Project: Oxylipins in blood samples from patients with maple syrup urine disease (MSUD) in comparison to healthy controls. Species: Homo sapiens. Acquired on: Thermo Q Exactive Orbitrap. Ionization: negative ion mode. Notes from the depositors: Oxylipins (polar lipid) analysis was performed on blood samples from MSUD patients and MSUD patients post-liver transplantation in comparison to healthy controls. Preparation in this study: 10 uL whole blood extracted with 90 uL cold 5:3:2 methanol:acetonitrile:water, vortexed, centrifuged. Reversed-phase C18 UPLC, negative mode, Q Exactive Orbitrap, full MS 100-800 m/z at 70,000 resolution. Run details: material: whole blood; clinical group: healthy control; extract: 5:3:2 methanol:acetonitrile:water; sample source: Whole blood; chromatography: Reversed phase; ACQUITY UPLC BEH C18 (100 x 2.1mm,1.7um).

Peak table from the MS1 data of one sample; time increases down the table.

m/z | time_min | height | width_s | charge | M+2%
126.935 | 0.73 | 1.3e5 | 5 | - | -
634.130 | 0.73 | 1.1e5 | 3 | - | -
228.993 | 0.73 | 1.1e5 | 2 | - | -
458.928 | 0.73 | 1.0e5 | 2 | - | -
179.856 | 0.73 | 9.0e4 | 4 | - | -
119.898 | 0.74 | 2.2e5 | 4 | - | -
179.859 | 0.74 | 1.8e5 | 4 | - | -
287.052 | 0.74 | 1.7e5 | 5 | - | -
209.849 | 0.74 | 1.7e5 | 5 | - | -
336.051 | 0.74 | 1.2e5 | 4 | - | -
288.084 | 0.74 | 1.1e5 | 1 | - | -
151.889 | 0.74 | 2.8e5 | 3 | - | -
230.857 | 0.74 | 2.5e5 | 6 | - | -
213.017 | 0.74 | 2.1e5 | 5 | - | -
154.917 | 0.74 | 2.1e5 | 3 | - | -
466.999 | 0.74 | 1.8e5 | 5 | - | -
148.894 | 0.74 | 1.7e5 | 3 | - | -
182.860 | 0.74 | 1.6e5 | 4 | - | -
114.055 | 0.74 | 1.3e5 | 6 | - | -
186.043 | 0.74 | 1.2e5 | 4 | - | -
166.043 | 0.74 | 1.1e5 | 4 | - | -
117.927 | 0.75 | 4.5e5 | 6 | - | -
449.000 | 0.75 | 4.2e5 | 5 | - | -
401.954 | 0.75 | 3.8e5 | 7 | - | -
171.006 | 0.75 | 3.8e5 | 7 | - | -
177.859 | 0.75 | 3.2e5 | 5 | - | -
153.867 | 0.75 | 2.4e5 | 5 | - | -
176.858 | 0.75 | 2.1e5 | 5 | - | -
261.028 | 0.75 | 1.8e5 | 4 | - | -
167.027 | 0.75 | 1.8e5 | 3 | - | -
482.973 | 0.75 | 1.7e5 | 4 | - | -
290.861 | 0.75 | 1.7e5 | 3 | - | -
376.841 | 0.75 | 1.6e5 | 4 | - | -
360.867 | 0.75 | 1.6e5 | 5 | - | -
651.099 | 0.75 | 1.4e5 | 4 | - | -
491.860 | 0.75 | 1.1e5 | 4 | - | -
162.066 | 0.75 | 1.1e5 | 3 | - | -
208.848 | 0.75 | 1.0e5 | 4 | - | -
128.932 | 0.75 | 1.0e5 | 2 | - | -
305.069 | 0.75 | 4.7e5 | 5 | - | -
417.928 | 0.75 | 4.4e5 | 6 | 1 | -
232.902 | 0.75 | 4.4e5 | 5 | - | -
370.008 | 0.75 | 3.9e5 | 8 | - | -
427.014 | 0.75 | 3.5e5 | 4 | - | -
464.973 | 0.75 | 2.5e5 | 4 | - | -
742.068 | 0.75 | 1.9e5 | 4 | - | -
650.104 | 0.75 | 1.7e5 | 5 | - | -
166.883 | 0.75 | 1.6e5 | 3 | - | -
422.970 | 0.75 | 1.6e5 | 5 | - | -
433.025 | 0.75 | 1.5e5 | 5 | - | -
455.902 | 0.75 | 1.4e5 | 5 | - | -
419.988 | 0.75 | 1.2e5 | 3 | - | -
140.045 | 0.75 | 1.1e5 | 4 | - | -
244.825 | 0.75 | 7.4e4 | 2 | - | -
367.010 | 0.76 | 2.7e5 | 7 | - | -
175.035 | 0.76 | 1.9e5 | 6 | - | -
527.103 | 0.76 | 1.8e5 | 4 | - | -
326.065 | 0.76 | 1.7e5 | 5 | - | -
155.865 | 0.76 | 1.6e5 | 5 | - | -
206.850 | 0.76 | 1.4e5 | 5 | - | -
604.070 | 0.76 | 1.4e5 | 6 | - | -
403.951 | 0.76 | 1.3e5 | 5 | - | -
160.892 | 0.76 | 1.2e5 | 6 | - | -
264.998 | 0.76 | 1.1e5 | 3 | - | -
304.906 | 0.76 | 1.1e5 | 4 | - | -
300.049 | 0.76 | 9.9e4 | 4 | - | -
138.066 | 0.76 | 9.0e4 | 3 | - | -
115.943 | 0.76 | 8.9e4 | 2 | - | -
360.971 | 0.76 | 4.2e5 | 6 | - | -
201.801 | 0.76 | 4.2e5 | 5 | - | -
300.005 | 0.76 | 3.4e5 | 7 | - | -
163.027 | 0.76 | 2.8e5 | 5 | - | -
368.009 | 0.76 | 2.7e5 | 7 | - | -
170.892 | 0.76 | 2.5e5 | 4 | - | -
479.929 | 0.76 | 2.4e5 | 4 | - | -
272.089 | 0.76 | 2.3e5 | 7 | - | -
211.001 | 0.76 | 2.2e5 | 6 | - | -
148.863 | 0.76 | 2.1e5 | 5 | - | -
121.039 | 0.76 | 1.7e5 | 3 | - | -
198.917 | 0.76 | 1.4e5 | 4 | - | -
136.963 | 0.76 | 1.4e5 | 5 | - | -
483.981 | 0.76 | 1.4e5 | 4 | - | -
643.112 | 0.76 | 1.2e5 | 4 | - | -
277.024 | 0.76 | 1.2e5 | 3 | - | -
434.903 | 0.76 | 1.1e5 | 4 | - | -
661.113 | 0.76 | 1.1e5 | 4 | - | -
747.075 | 0.76 | 1.1e5 | 2 | - | -
227.984 | 0.76 | 1.0e5 | 3 | - | -
148.043 | 0.76 | 1.0e5 | 3 | - | -
181.069 | 0.76 | 1.0e5 | 3 | - | -
350.966 | 0.76 | 1.0e5 | 3 | - | -
390.953 | 0.76 | 9.3e4 | 3 | - | -
172.889 | 0.76 | 8.7e4 | 3 | - | -
261.038 | 0.77 | 4.6e5 | 5 | - | -
275.018 | 0.77 | 3.9e5 | 5 | - | -
308.978 | 0.77 | 3.8e5 | 6 | - | -
216.928 | 0.77 | 3.1e5 | 5 | - | -
639.130 | 0.77 | 2.9e5 | 4 | - | -
621.130 | 0.77 | 2.3e5 | 4 | - | -
453.905 | 0.77 | 2.3e5 | 4 | - | -
709.120 | 0.77 | 2.1e5 | 6 | - | -
404.055 | 0.77 | 1.7e5 | 5 | - | -
606.075 | 0.77 | 1.5e5 | 5 | - | -
677.087 | 0.77 | 1.4e5 | 4 | - | -
429.011 | 0.77 | 1.2e5 | 5 | - | -
459.112 | 0.77 | 1.2e5 | 3 | - | -
324.890 | 0.77 | 1.0e5 | 4 | - | -
148.963 | 0.77 | 1.0e5 | 5 | - | -
165.024 | 0.77 | 9.7e4 | 3 | - | -
178.043 | 0.77 | 9.3e4 | 2 | - | -
304.061 | 0.77 | 9.2e4 | 3 | - | -
402.995 | 0.77 | 8.9e4 | 5 | - | -
159.076 | 0.77 | 7.9e4 | 1 | - | -
731.102 | 0.77 | 7.7e4 | 2 | - | -
338.067 | 0.77 | 2.9e5 | 5 | - | -
154.918 | 0.77 | 2.7e5 | 4 | - | -
463.955 | 0.77 | 2.2e5 | 5 | - | -
145.037 | 0.77 | 2.2e5 | 4 | - | -
232.893 | 0.77 | 1.9e5 | 4 | - | -
161.011 | 0.77 | 1.8e5 | 4 | - | -
385.957 | 0.77 | 1.8e5 | 5 | - | -
400.886 | 0.77 | 1.7e5 | 4 | - | -
371.001 | 0.77 | 1.7e5 | 7 | - | -
674.041 | 0.77 | 1.5e5 | 4 | - | -
384.912 | 0.77 | 1.4e5 | 5 | - | -
319.044 | 0.77 | 1.2e5 | 4 | - | -
139.050 | 0.77 | 1.2e5 | 5 | - | -
474.922 | 0.77 | 1.1e5 | 3 | - | -
537.886 | 0.77 | 1.1e5 | 3 | - | -
156.915 | 0.77 | 9.7e4 | 4 | - | -
445.978 | 0.77 | 9.3e4 | 2 | - | -
174.040 | 0.77 | 7.9e4 | 3 | - | -
152.045 | 0.77 | 7.8e4 | 3 | - | -
354.001 | 0.78 | 2.5e5 | 5 | - | -
461.082 | 0.78 | 2.4e5 | 4 | - | -
636.086 | 0.78 | 1.8e5 | 4 | - | -
207.014 | 0.78 | 1.8e5 | 5 | - | -
206.869 | 0.78 | 1.8e5 | 4 | - | -
159.113 | 0.78 | 1.7e5 | 5 | - | -
329.031 | 0.78 | 1.6e5 | 6 | - | -
313.053 | 0.78 | 1.4e5 | 1 | - | -
318.512 | 0.78 | 1.4e5 | 4 | - | -
419.925 | 0.78 | 1.4e5 | 5 | - | -
437.930 | 0.78 | 1.3e5 | 4 | - | -
157.097 | 0.78 | 1.2e5 | 4 | - | -
256.015 | 0.78 | 1.1e5 | 5 | - | -
616.980 | 0.78 | 7.3e4 | 3 | - | -
193.815 | 0.79 | 2.2e5 | 5 | - | -
162.841 | 0.79 | 1.8e5 | 5 | - | -
194.936 | 0.79 | 1.7e5 | 5 | - | -
164.839 | 0.79 | 1.6e5 | 6 | - | -
112.039 | 0.79 | 1.5e5 | 7 | - | -
162.892 | 0.79 | 1.4e5 | 7 | - | -
497.044 | 0.79 | 9.1e4 | 5 | - | -
102.018 | 0.79 | 7.0e4 | 3 | - | -
234.081 | 0.79 | 6.9e4 | 3 | - | -
112.014 | 0.79 | 6.1e4 | 3 | - | -
315.042 | 0.79 | 4.6e5 | 5 | - | -
379.972 | 0.79 | 2.6e5 | 4 | - | -
152.011 | 0.79 | 2.6e5 | 4 | - | -
246.941 | 0.79 | 2.3e5 | 7 | - | -
411.032 | 0.79 | 2.1e5 | 5 | - | -
404.043 | 0.79 | 1.8e5 | 5 | - | -
158.924 | 0.79 | 1.8e5 | 6 | - | -
609.954 | 0.79 | 1.5e5 | 5 | - | -
692.042 | 0.79 | 1.5e5 | 5 | - | -
594.999 | 0.79 | 1.5e5 | 4 | - | -
566.051 | 0.79 | 1.3e5 | 5 | - | -
658.068 | 0.79 | 1.2e5 | 4 | - | -
588.075 | 0.79 | 1.1e5 | 5 | - | -
313.053 | 0.79 | 1.1e5 | 3 | - | -
154.008 | 0.79 | 1.1e5 | 4 | - | -
594.877 | 0.79 | 1.0e5 | 3 | - | -
612.999 | 0.79 | 9.7e4 | 3 | - | -
448.986 | 0.79 | 9.5e4 | 4 | - | -
381.969 | 0.79 | 9.4e4 | 2 | - | -
154.974 | 0.79 | 7.6e4 | 3 | - | -
647.910 | 0.79 | 7.2e4 | 4 | - | -
250.833 | 0.79 | 6.9e4 | 3 | - | -
207.050 | 0.79 | 6.8e4 | 3 | - | -
164.894 | 0.79 | 5.8e4 | 3 | - | -
216.918 | 0.80 | 2.2e5 | 5 | - | -
427.006 | 0.80 | 1.7e5 | 4 | - | -
579.026 | 0.80 | 1.6e5 | 4 | - | -
605.157 | 0.80 | 1.5e5 | 5 | - | -
428.027 | 0.80 | 1.3e5 | 6 | - | -
557.042 | 0.80 | 1.2e5 | 5 | - | -
362.929 | 0.80 | 1.2e5 | 4 | - | -
400.874 | 0.81 | 7.6e4 | 3 | - | -
422.856 | 0.81 | 6.4e4 | 2 | - | -
171.102 | 0.81 | 6.1e4 | 3 | - | -
216.909 | 0.81 | 9.7e4 | 3 | - | -
232.883 | 0.81 | 9.6e4 | 3 | - | -
384.900 | 0.81 | 8.1e4 | 3 | - | -
771.025 | 0.81 | 4.9e4 | 2 | - | -
362.919 | 0.82 | 1.2e5 | 3 | - | -
194.927 | 0.82 | 1.1e5 | 3 | - | -
131.035 | 0.82 | 6.4e4 | 2 | - | -
264.971 | 0.82 | 6.1e4 | 1 | - | -
353.840 | 0.82 | 5.0e4 | 2 | - | -
